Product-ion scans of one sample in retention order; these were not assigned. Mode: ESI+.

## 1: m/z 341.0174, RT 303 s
{"peak_list": [[91.0574,21],[103.0390,4],[114.0912,3],[133.0858,12],[151.0728,2],[163.0725,4],[177.1115,2],[209.1643,2],[322.2486,4],[324.9858,59],[341.0156,100]]}

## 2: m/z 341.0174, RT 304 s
{"peak_list": [[103.0700,6],[133.0363,33],[147.0410,6],[175.1058,6],[177.1791,33],[191.1324,7],[221.2181,10],[235.1159,14],[239.1711,11],[251.1779,11],[253.1835,5],[263.2146,5],[265.1633,15],[267.2881,5],[276.9716,15],[279.1721,7],[281.2053,8],[283.1646,18],[285.2110,6],[295.1702,6],[305.2386,9],[322.2153,30],[323.1766,100],[324.1618,16],[325.0333,12],[325.9762,37],[331.4025,23],[332.4075,12]]}

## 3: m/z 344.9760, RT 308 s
{"peak_list": [[299.1755,3],[303.0062,6],[317.2589,3],[326.2047,11],[327.1369,100],[328.1456,65],[329.0824,12]]}

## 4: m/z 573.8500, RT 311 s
{"peak_list": [[460.1412,6],[479.8629,10],[532.3291,3],[532.9362,14],[538.0745,4],[555.3514,4],[556.7546,100]]}

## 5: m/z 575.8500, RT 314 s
{"peak_list": [[158.9558,7],[462.0282,6],[481.8413,5],[534.8929,12],[540.1644,7],[557.2708,11],[558.0565,21],[559.0154,100],[566.5527,4],[567.2533,3]]}

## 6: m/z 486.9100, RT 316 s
{"peak_list": [[372.2089,4],[373.0421,22],[393.0751,3],[445.1821,4],[445.9200,59],[457.3524,4],[463.9131,15],[468.4265,14],[469.6741,100],[470.3684,4],[477.3199,3],[478.4377,6]]}

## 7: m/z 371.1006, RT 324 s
{"peak_list": [[91.0573,15],[149.0446,3],[266.9983,4],[268.9776,8],[281.0511,3],[285.0090,100],[299.0612,6],[355.0692,38]]}

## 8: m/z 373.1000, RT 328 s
{"peak_list": [[91.0574,14],[111.0438,4],[187.0964,7],[268.9975,4],[270.9765,6],[273.9212,3],[285.0094,27],[286.0095,15],[287.0065,100],[301.0591,4],[303.1164,3],[357.0670,50]]}

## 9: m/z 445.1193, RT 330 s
{"peak_list": [[91.0574,7],[133.0646,8],[133.0859,5],[149.0446,38],[158.9637,71],[167.0553,14],[223.0622,4],[225.0427,10],[232.9396,7],[233.9399,11],[250.9505,7],[251.9509,12],[274.8792,4],[292.8904,4],[304.8684,26],[322.8790,6],[324.9865,10],[325.8890,5],[327.8844,17],[327.9267,7],[341.0169,46],[342.9972,5],[344.9378,6],[345.9378,17],[359.0277,100],[380.8444,15],[398.8553,96],[421.8720,5]]}

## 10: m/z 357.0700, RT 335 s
{"peak_list": [[91.0573,20],[93.0541,4],[108.0442,4],[195.0988,4],[268.9943,4],[270.9751,8],[285.0092,33],[286.0094,37],[287.0063,100],[357.0668,93]]}

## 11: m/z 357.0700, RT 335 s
{"peak_list": [[135.0697,5],[195.0838,7],[196.0628,4],[207.0231,5],[241.1223,6],[242.1243,15],[243.0265,6],[263.1639,3],[266.9382,29],[267.9579,30],[268.9604,100],[269.8615,4],[270.9682,5],[280.2369,5],[284.9916,9],[286.0696,22],[287.0353,13],[297.1041,8],[301.2241,4],[311.1714,4],[321.0142,5],[325.1877,5],[337.0506,4],[338.3677,8],[339.1699,43],[340.1686,12],[341.0693,10],[348.4070,7]]}

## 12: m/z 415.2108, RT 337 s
{"peak_list": [[91.0604,3],[119.0396,100],[126.9891,8],[133.0219,6],[277.0617,8],[279.1013,4],[295.0596,28],[373.9821,3],[397.1382,11],[398.0475,9],[406.3844,7]]}

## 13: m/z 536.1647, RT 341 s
{"peak_list": [[149.0447,42],[167.0551,14],[221.0840,11],[223.0631,9],[225.0428,3],[239.0946,6],[281.0507,60],[299.0613,100],[324.8869,11],[341.0171,7],[344.9758,26],[359.0279,16],[376.8867,4],[395.8572,18],[415.0357,36],[418.8736,9],[489.8438,5]]}

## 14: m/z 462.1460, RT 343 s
{"peak_list": [[115.9638,22],[197.9520,42],[205.9574,7],[215.9619,9],[229.9564,11],[248.9167,8],[250.9108,12],[268.9224,58],[273.9301,10],[274.8799,20],[286.9331,26],[291.9383,100],[292.8902,32],[309.9502,20],[339.8902,8],[362.9081,51],[367.9218,12],[380.9155,18],[385.9206,12],[386.8745,20],[401.9785,16],[402.9629,79],[404.9431,77],[420.9679,11],[422.9556,10],[427.0005,11],[427.9872,7],[444.0265,49]]}

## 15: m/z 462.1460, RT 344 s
{"peak_list": [[347.9562,6],[367.8817,33],[368.9578,4],[385.8980,8],[420.8626,24],[427.2019,7],[432.2856,4],[438.8982,4],[444.0564,28],[445.0427,100],[452.9777,3]]}

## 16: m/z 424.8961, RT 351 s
{"peak_list": [[158.9031,100],[311.0602,8],[330.9766,8],[383.8965,9],[389.1677,5],[406.1335,14],[407.1255,23],[407.9823,6],[416.0044,6]]}

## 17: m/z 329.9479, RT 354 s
{"peak_list": [[96.9951,63],[98.9841,32],[116.0719,11],[133.0319,17],[136.0627,20],[149.0629,33],[163.0714,46],[175.0785,20],[177.0934,16],[181.9305,11],[182.0117,13],[187.1138,15],[189.0953,15],[203.1099,16],[210.8997,26],[229.0438,12],[256.0971,33],[269.9763,29],[270.9570,26],[270.9749,16],[272.7589,13],[274.1285,11],[294.9927,42],[311.0393,34],[311.9414,25],[312.0191,100],[312.1094,42]]}

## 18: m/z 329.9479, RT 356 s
{"peak_list": [[163.1209,5],[216.0533,3],[225.1628,6],[253.0972,5],[254.0430,6],[269.1859,4],[270.1553,3],[283.2096,4],[288.8581,41],[299.1794,3],[307.0442,4],[311.2246,37],[312.0445,100],[312.9737,21],[320.3108,3],[321.2383,5]]}

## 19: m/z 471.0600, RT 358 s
{"peak_list": [[136.9535,7],[144.9590,11],[164.9851,7],[174.9694,57],[186.9695,9],[192.9801,28],[204.9802,11],[211.0054,24],[222.9904,63],[237.0212,16],[241.0009,84],[242.9367,7],[244.9509,14],[253.0162,9],[265.0155,13],[267.0314,16],[279.0318,15],[295.0256,9],[296.0341,15],[297.0421,12],[301.0137,49],[307.0267,7],[325.0370,15],[336.9831,100],[337.0373,13],[339.0537,13],[355.0472,21],[357.0630,35]]}

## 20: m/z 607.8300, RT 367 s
{"peak_list": [[493.0909,5],[494.0405,4],[513.9081,5],[514.7860,4],[572.3516,4],[590.6984,100],[591.4166,17]]}

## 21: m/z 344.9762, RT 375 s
{"peak_list": [[231.0490,4],[250.8592,9],[285.1202,4],[299.1960,4],[309.2445,4],[326.1164,23],[327.1270,100],[328.1340,18],[328.9578,17]]}

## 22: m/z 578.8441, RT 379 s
{"peak_list": [[158.9314,62],[269.1658,6],[423.2588,18],[424.8718,7],[431.3397,6],[437.1600,6],[464.9032,41],[477.3173,10],[484.6750,22],[518.6966,8],[533.5089,14],[534.3936,11],[535.0739,16],[535.9466,7],[537.1870,11],[537.8571,24],[543.2897,15],[544.2485,13],[547.3968,11],[549.4161,17],[555.9990,9],[560.4039,57],[561.2737,100],[562.0072,30],[562.9952,26],[567.1451,6],[569.9321,31],[570.9678,13]]}

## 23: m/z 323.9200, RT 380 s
{"peak_list": [[151.0725,8],[165.0881,16],[183.0980,4],[220.1191,20],[221.1507,27],[235.1659,14],[248.8677,3],[253.1769,100],[254.1798,11],[277.1771,5],[278.1597,4],[305.0920,10],[311.0754,4]]}

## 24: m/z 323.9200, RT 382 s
{"peak_list": [[221.1525,5],[235.2041,3],[253.1029,100],[254.1405,21],[264.1186,3],[267.2184,5],[278.2032,4],[279.1873,5],[280.0962,3],[281.1684,4],[282.9744,6],[289.0966,6],[293.1958,8],[295.2256,3],[296.1967,4],[305.2654,28],[306.1516,36],[307.1424,18],[314.8674,4]]}

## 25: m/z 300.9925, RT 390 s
{"peak_list": [[143.0346,3],[151.0667,4],[173.1311,4],[181.0689,3],[187.1898,5],[195.1964,12],[199.0109,79],[200.0554,73],[201.0369,39],[203.1451,14],[215.0524,3],[227.0651,7],[229.0538,3],[231.0703,4],[241.2156,5],[243.1550,5],[244.1112,3],[245.1306,8],[255.1965,13],[259.0812,5],[260.0535,3],[265.3262,4],[271.2598,6],[272.2100,3],[273.1209,6],[282.2388,17],[283.1793,100],[284.0701,21]]}

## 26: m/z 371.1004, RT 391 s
{"peak_list": [[91.0574,15],[165.0881,6],[266.9990,3],[268.9780,7],[285.0092,100],[299.0609,5],[355.0694,40]]}

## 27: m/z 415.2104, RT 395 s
{"peak_list": [[119.0397,100],[126.9997,7],[133.0112,5],[247.1362,3],[277.0946,7],[279.1811,4],[295.0920,24],[397.2208,11],[398.1695,4]]}

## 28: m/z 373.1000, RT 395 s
{"peak_list": [[91.0574,18],[99.0444,5],[187.0962,14],[268.9951,5],[270.9748,7],[283.2633,4],[285.0089,25],[286.0095,17],[287.0062,100],[301.0578,4],[357.0671,52]]}

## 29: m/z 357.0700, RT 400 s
{"peak_list": [[91.0575,20],[93.0542,3],[108.0445,5],[268.9953,4],[269.9783,3],[270.9753,7],[285.0095,37],[286.0098,43],[287.0067,100],[341.0365,4],[357.0673,92]]}

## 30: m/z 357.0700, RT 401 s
{"peak_list": [[135.0417,7],[206.9572,4],[241.2347,4],[242.1199,5],[243.1343,4],[245.1378,3],[257.0381,55],[266.9961,31],[267.9632,23],[268.9985,100],[270.9543,4],[285.0978,6],[286.1075,8],[287.0293,15],[297.0693,4],[301.1094,8],[311.2222,7],[312.9562,7],[314.0301,4],[316.0021,5],[321.1894,3],[325.2399,4],[326.9675,6],[329.2004,5],[338.3222,5],[339.1615,47],[340.1649,10],[341.0473,8]]}

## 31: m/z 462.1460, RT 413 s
{"peak_list": [[348.0780,3],[367.8901,11],[401.9670,4],[420.9080,7],[427.1604,16],[444.0690,28],[445.0876,100],[445.9109,3],[452.9114,3]]}

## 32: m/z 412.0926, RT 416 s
{"peak_list": [[266.0574,4],[275.1467,3],[279.2732,3],[281.2198,4],[298.1017,12],[313.1692,4],[318.0485,5],[323.2966,26],[330.0529,28],[337.2013,9],[350.3161,4],[352.2046,5],[366.2340,4],[368.2800,8],[369.1466,8],[370.7271,15],[376.4182,5],[377.2059,14],[380.3985,6],[384.1690,6],[389.0308,3],[393.4459,14],[394.2273,61],[395.1110,100],[395.8172,18],[402.9798,6],[403.7579,7]]}

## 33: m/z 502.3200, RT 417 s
{"peak_list": [[328.8833,3],[361.2423,17],[387.9191,13],[389.1497,4],[397.2942,5],[407.9316,3],[409.1834,6],[415.1307,7],[426.0642,3],[442.1770,5],[443.2214,3],[445.3039,4],[456.2101,4],[458.1115,7],[459.1666,6],[460.7609,50],[461.8736,37],[465.0789,4],[467.3208,5],[472.3179,7],[478.8591,12],[479.9534,6],[484.2081,41],[485.2261,100],[485.8796,9],[493.1359,10],[493.9731,32]]}

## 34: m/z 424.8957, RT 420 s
{"peak_list": [[158.8962,100],[269.1164,4],[310.0258,5],[310.9844,10],[331.0066,9],[350.1628,4],[351.3068,5],[364.9973,4],[368.1370,4],[379.2362,5],[383.8947,10],[388.1047,5],[389.0525,6],[393.1818,3],[395.1954,10],[397.1482,3],[406.1336,53],[407.1452,74],[408.1197,10],[415.4784,4]]}

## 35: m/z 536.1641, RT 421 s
{"peak_list": [[149.0445,42],[167.0550,16],[221.0838,10],[223.0634,9],[225.0421,4],[239.0940,5],[281.0505,61],[299.0610,100],[341.0168,7],[344.9755,23],[359.0275,14],[395.8559,5],[415.0353,31],[520.9169,11]]}

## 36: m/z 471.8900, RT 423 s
{"peak_list": [[337.1947,7],[356.9940,83],[358.0446,91],[377.7798,77],[395.7128,13],[399.2543,15],[401.3072,8],[409.0058,10],[411.3016,29],[412.3965,11],[425.1818,11],[426.1442,8],[427.2776,9],[428.2245,22],[430.9565,20],[436.3042,6],[437.2195,8],[441.2216,69],[442.3524,17],[443.2606,12],[444.2282,7],[448.9966,10],[453.2552,60],[454.2188,70],[455.0555,100],[455.9399,6],[462.4383,17],[463.3253,17]]}

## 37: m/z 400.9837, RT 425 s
{"peak_list": [[195.1136,4],[213.0636,6],[227.1606,11],[283.3133,11],[287.0820,12],[299.1803,13],[300.2369,25],[301.1822,6],[303.1047,3],[306.9998,4],[311.2407,17],[327.2125,9],[328.3603,5],[329.2264,3],[331.1729,9],[341.3233,6],[354.1958,10],[355.2561,16],[359.9819,7],[365.2220,12],[369.2522,4],[371.2464,28],[382.3475,17],[383.2311,100],[384.2658,17],[385.9546,33],[392.2647,3],[392.8814,5]]}

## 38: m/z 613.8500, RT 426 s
{"peak_list": [[355.0992,5],[356.1047,13],[357.0255,18],[358.0597,17],[359.1024,4],[499.1188,6],[500.1344,4],[572.8451,100],[577.9955,5],[579.3530,4],[583.3196,3],[590.8464,22],[595.4147,17],[596.1476,38],[597.0724,17],[604.4877,4]]}

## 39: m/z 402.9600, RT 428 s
{"peak_list": [[270.8970,6],[283.2341,34],[284.3066,14],[289.0765,13],[308.8443,16],[326.0321,6],[327.0105,5],[328.1615,5],[329.1551,5],[333.2251,6],[343.2872,6],[345.2111,4],[347.1437,7],[356.1510,5],[357.2249,13],[358.3228,4],[359.2426,11],[362.0139,7],[366.1190,4],[367.3109,11],[372.3333,5],[373.1878,6],[375.2206,5],[384.2342,25],[385.1555,100],[386.0024,30],[387.0082,13],[388.0170,32]]}

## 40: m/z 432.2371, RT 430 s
{"peak_list": [[119.0461,5],[120.1513,3],[208.8923,4],[210.9336,7],[265.1890,4],[280.1641,4],[312.3466,5],[318.0676,4],[318.9811,15],[319.9886,8],[320.8857,85],[321.9408,16],[322.8947,65],[339.1027,8],[342.1877,6],[343.0825,7],[344.0349,21],[372.1375,4],[388.0903,3],[391.0553,4],[396.0620,5],[397.1678,6],[402.1440,13],[414.1721,58],[415.2134,100],[415.9706,7],[423.1133,4],[423.7585,4]]}

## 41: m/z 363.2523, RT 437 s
{"peak_list": [[149.0233,5],[151.0725,6],[251.0463,100],[265.1778,6],[267.0382,13],[269.0332,6],[269.0802,8],[285.0492,24],[287.0451,11],[293.1719,11],[303.0596,4],[307.1087,73],[326.9652,6],[344.9760,63],[363.2483,8]]}

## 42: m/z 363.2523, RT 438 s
{"peak_list": [[99.0983,10],[148.9538,9],[195.0267,5],[247.1008,30],[249.0068,5],[251.0844,6],[265.2038,8],[269.0768,26],[287.1428,4],[293.2196,12],[303.1957,5],[307.0983,100],[317.2579,5],[319.1458,3],[322.3157,3],[327.0154,30],[328.2083,4],[329.0184,6],[331.2745,4],[335.1688,4],[345.0924,73],[346.0343,9]]}

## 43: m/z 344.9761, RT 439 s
{"peak_list": [[95.0854,4],[99.0444,5],[106.0863,6],[108.0443,5],[154.8290,3],[156.8880,4],[174.8989,12],[192.9088,4],[239.2009,4],[268.8853,15],[268.9782,12],[269.9793,14],[270.2797,4],[285.0104,4],[286.0079,6],[286.8961,20],[288.2900,25],[289.2937,4],[308.0620,7],[309.0627,8],[315.0012,5],[317.0927,7],[326.0721,73],[327.0731,100],[327.1625,6],[327.2325,6],[330.1010,3],[344.9787,11]]}

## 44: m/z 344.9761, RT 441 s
{"peak_list": [[288.1582,5],[289.1746,3],[299.2033,5],[309.0830,6],[315.0763,6],[317.1731,3],[326.1508,25],[327.1055,100],[328.1724,13],[328.9241,10]]}

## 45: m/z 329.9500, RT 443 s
{"peak_list": [[163.0317,5],[185.0379,3],[187.1624,4],[199.1353,3],[215.0140,7],[225.1828,3],[229.2001,3],[241.1631,3],[252.0586,6],[253.0308,8],[254.0001,10],[256.2236,5],[269.1623,6],[283.1901,9],[284.2405,5],[286.1054,6],[288.8966,33],[293.1277,7],[294.2762,4],[295.1873,3],[297.2021,4],[298.1259,4],[301.1481,3],[302.1035,3],[307.0104,5],[311.2043,67],[312.1512,100],[313.0791,47]]}

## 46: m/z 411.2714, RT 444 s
{"peak_list": [[133.0368,6],[185.0520,14],[243.1003,5],[261.0858,7],[265.1557,18],[271.1833,8],[297.0880,10],[316.9734,6],[321.3276,6],[327.9576,4],[329.0064,6],[335.1737,5],[339.3326,5],[344.2477,4],[351.2772,5],[355.0428,4],[365.2441,37],[367.2069,7],[369.2097,9],[369.9974,11],[375.2408,9],[376.3047,4],[383.1304,5],[389.0667,4],[393.2278,100],[394.2028,25],[394.9666,4],[401.8427,6]]}

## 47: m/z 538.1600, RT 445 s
{"peak_list": [[149.0446,69],[151.0412,17],[167.0550,22],[221.0857,7],[223.0664,11],[281.0502,52],[282.0514,28],[283.0477,58],[299.0611,83],[300.0618,45],[301.0585,100],[343.0173,6],[344.9766,16],[345.9767,8],[346.9722,29],[360.0259,9],[361.0248,17],[378.8854,26],[396.8994,6],[416.0355,11],[417.0341,58],[460.9503,92],[462.9289,7],[478.9600,31],[480.9418,8],[520.0242,34],[521.9180,61],[522.9153,44]]}

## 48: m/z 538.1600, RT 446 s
{"peak_list": [[281.0899,7],[282.0345,4],[283.0086,10],[477.8479,10],[496.9020,15],[497.8471,6],[505.1437,32],[519.4242,5],[520.1344,31],[521.1384,100],[521.9954,6]]}

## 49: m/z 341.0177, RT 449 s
{"peak_list": [[211.2432,5],[227.0530,3],[239.1506,6],[251.1325,18],[252.2281,4],[253.0766,4],[267.1206,9],[269.0606,4],[270.1807,8],[271.0988,6],[281.1888,12],[283.1273,4],[285.1661,9],[295.1570,12],[296.0745,5],[297.2163,7],[299.2159,4],[305.3051,6],[311.2451,5],[313.2368,5],[322.1960,22],[323.1730,100],[324.0172,27],[325.0130,11],[326.0045,10]]}

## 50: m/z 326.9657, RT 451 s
{"peak_list": [[133.0307,8],[175.0237,4],[177.1258,4],[211.1683,8],[212.0699,7],[221.1474,4],[233.1279,10],[251.0456,84],[253.1265,10],[255.1572,9],[256.1502,15],[257.2066,4],[267.2276,7],[269.1266,15],[271.0941,6],[281.2260,25],[283.2575,5],[285.2205,3],[291.2473,3],[297.1321,7],[299.1894,3],[308.2677,13],[309.1606,100],[310.1700,7],[318.3169,4]]}

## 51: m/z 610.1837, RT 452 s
{"peak_list": [[91.0574,5],[149.0447,13],[167.0550,5],[221.0842,26],[239.0944,11],[281.0507,12],[285.0092,37],[299.0615,19],[344.9760,6],[355.0697,100],[400.9841,8],[415.0367,8],[418.9955,6]]}

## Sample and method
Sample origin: Homo sapiens
Instrument: LTQ Orbitrap Velos
Preparation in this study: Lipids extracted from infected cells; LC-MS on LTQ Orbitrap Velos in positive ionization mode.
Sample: method: lipidomics, positive ionization, LTQ Orbitrap Velos; strain: 2B4; dose: MOI 5; treatment: icSARS-CoV infection; time: 36 h post-infection; material: cells
Dataset: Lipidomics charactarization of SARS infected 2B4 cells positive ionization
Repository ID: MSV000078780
